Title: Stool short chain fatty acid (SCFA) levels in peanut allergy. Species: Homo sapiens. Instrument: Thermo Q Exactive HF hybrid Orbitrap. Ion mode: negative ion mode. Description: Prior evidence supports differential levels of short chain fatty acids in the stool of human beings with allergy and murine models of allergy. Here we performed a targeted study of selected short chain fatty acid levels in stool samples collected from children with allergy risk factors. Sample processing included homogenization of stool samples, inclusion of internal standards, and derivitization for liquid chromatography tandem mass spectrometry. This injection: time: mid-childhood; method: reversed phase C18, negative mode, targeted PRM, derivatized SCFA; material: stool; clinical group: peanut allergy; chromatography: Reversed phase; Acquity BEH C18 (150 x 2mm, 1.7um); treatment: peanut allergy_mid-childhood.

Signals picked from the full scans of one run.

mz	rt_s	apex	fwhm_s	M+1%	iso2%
156.9151	322	6.9e3	14	-	-
331.1094	322	6.7e3	3	-	-
328.0906	322	6.3e3	3	-	-
222.9112	322	7.9e3	33	-	-
240.9030	322	5.8e3	13	-	-
265.8868	322	7.2e3	31	-	-
217.0129	322	7.0e3	9	-	-
175.1163	322	6.8e3	3	-	-
283.0877	322	6.4e3	1	-	-
252.9969	322	6.2e3	2	-	-
168.9805	323	7.2e3	20	-	-
237.9077	323	7.4e3	19	-	-
263.1042	323	7.4e3	20	-	-
227.9129	323	6.1e3	16	-	-
290.0538	323	2.0e4	2	-	-
222.8993	323	6.3e3	6	-	-
231.8715	323	6.2e3	14	-	-
223.8482	323	6.6e3	6	-	-
174.9976	323	6.1e3	12	-	-
392.8473	323	5.7e3	3	-	-
210.9834	323	5.7e3	7	-	-
220.9501	323	5.3e3	4	-	-
174.9146	324	9.0e3	30	-	-
231.8539	324	6.4e3	8	-	-
341.9063	324	6.4e3	7	-	-
252.9961	324	6.2e3	3	-	-
233.0045	324	6.2e3	3	-	-
153.0550	324	5.8e3	3	-	-
372.9031	324	5.8e3	8	-	-
208.8401	324	5.4e3	1	-	-
363.8702	324	6.7e3	9	-	-
317.8310	324	6.2e3	21	-	-
191.9312	324	5.6e3	5	-	-
266.9244	324	5.4e3	15	-	-
198.9225	324	1.1e4	73	-	-
370.8872	325	5.8e3	4	-	-
262.8928	325	5.7e3	2	-	-
164.8356	325	6.5e3	13	-	-
216.8690	325	6.3e3	11	-	-
171.0270	325	5.4e3	5	-	-
283.9299	325	6.0e3	7	-	-
243.9266	325	5.4e3	4	-	-
327.8599	326	7.1e3	29	-	-
150.9338	326	5.3e3	4	-	-
252.9967	326	6.1e3	3	-	-
235.0037	326	8.3e3	46	-	-
269.0061	326	6.7e3	2	-	-
179.9023	326	6.1e3	11	-	-
174.8285	326	6.3e3	10	-	-
273.9239	326	5.5e3	5	-	-
355.8941	327	5.3e3	7	-	-
259.0365	327	5.5e3	4	-	-
233.8564	327	5.7e3	9	-	-
394.9388	328	9.3e3	3	-	-
166.9262	328	7.8e3	24	-	-
152.0458	328	6.0e3	3	-	-
207.0121	328	9.6e3	5	-	-
436.9786	328	7.6e3	3	-	-
324.9542	328	7.4e3	2	-	-
360.0435	328	6.4e3	3	-	-
225.0648	328	2.5e4	3	-	-
338.0614	328	1.1e4	3	-	-
384.9101	328	7.5e3	2	-	-
322.0358	328	7.0e3	3	-	-
202.9288	328	6.2e3	5	-	-
368.9908	328	2.2e4	3	-	-
342.0041	328	1.2e4	3	-	-
301.0063	328	8.2e3	3	-	-
184.9180	328	7.9e3	11	-	-
386.9073	328	6.6e3	3	-	-
354.0264	328	5.6e3	1	-	-
322.0452	329	9.9e3	3	-	-
265.9512	329	9.6e3	36	-	-
231.8714	329	5.4e3	2	-	-
235.8629	329	1.8e4	7	-	-
360.1058	329	7.7e3	2	-	-
252.9965	329	6.1e3	2	-	-
160.9821	329	5.6e3	2	-	-
167.0205	329	5.6e3	16	-	-
240.9030	329	5.4e3	3	-	-
161.8492	329	6.5e3	12	-	-
283.9298	329	5.8e3	3	-	-
228.9637	330	9.4e3	41	-	-
255.8580	330	8.3e3	50	-	-
169.0501	330	6.7e3	20	-	-
191.9308	330	6.1e3	2	-	-
290.8544	330	5.3e3	10	-	-
369.9064	330	5.7e3	8	-	-
175.9241	330	5.7e3	4	-	-
202.9288	330	5.4e3	3	-	-
178.0254	330	8.0e3	7	-	-
324.9645	330	6.8e3	2	-	-
252.9968	330	6.7e3	2	-	-
217.0215	330	6.6e3	7	-	-
200.9330	330	5.6e3	3	-	-
202.9971	330	5.6e3	2	-	-
222.0520	331	1.4e4	3	-	-
291.0079	331	1.3e4	2	-	-
269.9264	331	7.4e3	11	-	-
267.8874	331	7.1e3	12	-	-
165.0551	331	6.6e3	17	-	-
206.8429	331	5.5e3	2	-	-
197.0565	331	5.3e3	2	-	-
294.0350	331	6.7e3	7	-	-
220.9500	331	5.9e3	2	-	-
173.9959	331	5.3e3	3	-	-
292.1058	331	7.2e3	3	-	-
306.9039	331	7.0e3	8	-	-
442.8951	331	5.4e3	6	-	-
346.1243	332	1.5e4	3	-	-
304.9069	332	1.2e4	8	-	-
280.9278	332	1.0e4	5	-	-
184.8969	332	7.6e3	12	-	-
191.9315	332	6.0e3	1	-	-
181.0381	332	2.1e4	8	-	-
392.8472	332	5.7e3	3	-	-
264.8598	332	6.1e3	6	-	-
294.9862	332	6.1e3	2	-	-
318.8755	332	5.8e3	10	-	-
248.0292	333	1.9e4	9	-	-
377.8446	333	8.4e3	5	-	-
227.9129	333	6.0e3	7	-	-
273.9238	333	6.0e3	8	-	-
182.0453	333	1.2e4	9	-	-
159.8862	333	6.3e3	6	-	-
244.0407	333	5.8e3	6	-	-
252.9964	333	6.2e3	3	-	-
153.0550	333	5.6e3	2	-	-
240.9030	333	5.3e3	4	-	-
235.9912	333	2.1e4	9	-	-
174.9974	333	8.3e3	11	-	-
359.8719	333	7.7e3	9	-	-
306.0714	333	6.9e3	3	-	-
271.0216	333	5.5e3	2	-	-
231.8715	334	6.3e3	7	-	-
301.0796	334	1.2e4	4	-	-
315.0590	334	7.4e3	3	-	-
350.0403	334	7.4e3	3	-	-
388.0384	334	1.2e4	4	-	-
288.0399	334	1.2e4	4	-	-
207.9848	334	1.0e4	9	-	-
312.0190	334	7.1e3	3	-	-
222.9111	334	6.8e3	7	-	-
269.0060	334	6.5e3	13	-	-
337.0411	334	6.1e3	3	-	-
208.0726	334	6.0e3	6	-	-
199.9361	334	5.7e3	4	-	-
379.8218	334	5.3e3	3	-	-
274.0607	334	1.4e4	4	-	-
382.0215	334	8.5e3	4	-	-
334.9980	334	6.9e3	4	-	-
314.1002	334	5.5e3	2	-	-
350.0307	335	1.2e4	4	-	-
234.0523	335	1.1e4	4	-	-
442.9915	335	9.0e3	4	-	-
150.9338	335	6.3e3	11	-	-
235.0037	335	6.2e3	9	-	-
174.8285	335	5.9e3	5	-	-
351.9886	335	2.3e4	4	-	-
396.9859	335	1.2e4	4	-	-
342.0327	335	9.0e3	4	-	-
315.8339	335	8.9e3	25	-	-
186.9821	335	5.4e3	2	-	-
253.0602	335	1.9e4	4	-	-
235.8616	336	2.2e4	3	-	-
310.0219	336	2.0e4	4	-	-
291.0078	336	9.5e3	5	-	-
308.9985	336	8.8e3	6	-	-
276.9921	336	8.1e3	6	-	-
172.8315	336	6.7e3	9	-	-
179.0346	336	6.6e3	6	-	-
217.0129	336	5.6e3	4	-	-
285.0008	336	1.2e4	31	-	-
252.1357	336	7.3e3	2	-	-
180.0847	336	5.8e3	2	-	-
231.8539	336	5.5e3	8	-	-
301.9349	336	5.5e3	2	-	-
175.8868	336	5.5e3	6	-	-
169.0501	336	5.4e3	3	-	-
204.9368	336	5.4e3	3	-	-
207.0085	336	6.5e3	3	-	-
281.0259	336	5.2e3	5	-	-
329.1375	337	1.1e4	3	-	-
375.1430	337	1.0e4	3	-	-
228.9941	337	6.0e3	4	-	-
211.9924	337	6.1e3	5	-	-
195.9246	337	6.7e3	17	-	-
161.9023	337	5.8e3	12	-	-
255.8580	337	7.1e3	3	-	-
206.0570	337	6.9e3	5	-	-
217.8839	338	7.9e3	3	-	-
346.1164	338	7.2e3	3	-	-
214.0485	338	6.7e3	3	-	-
372.9030	338	6.0e3	6	-	-
216.8709	338	5.7e3	9	-	-
242.8749	338	6.1e3	1	-	-
332.9227	338	5.8e3	8	-	-
202.9971	338	6.2e3	5	-	-
195.9069	338	5.9e3	4	-	-
263.8560	339	5.3e3	3	-	-
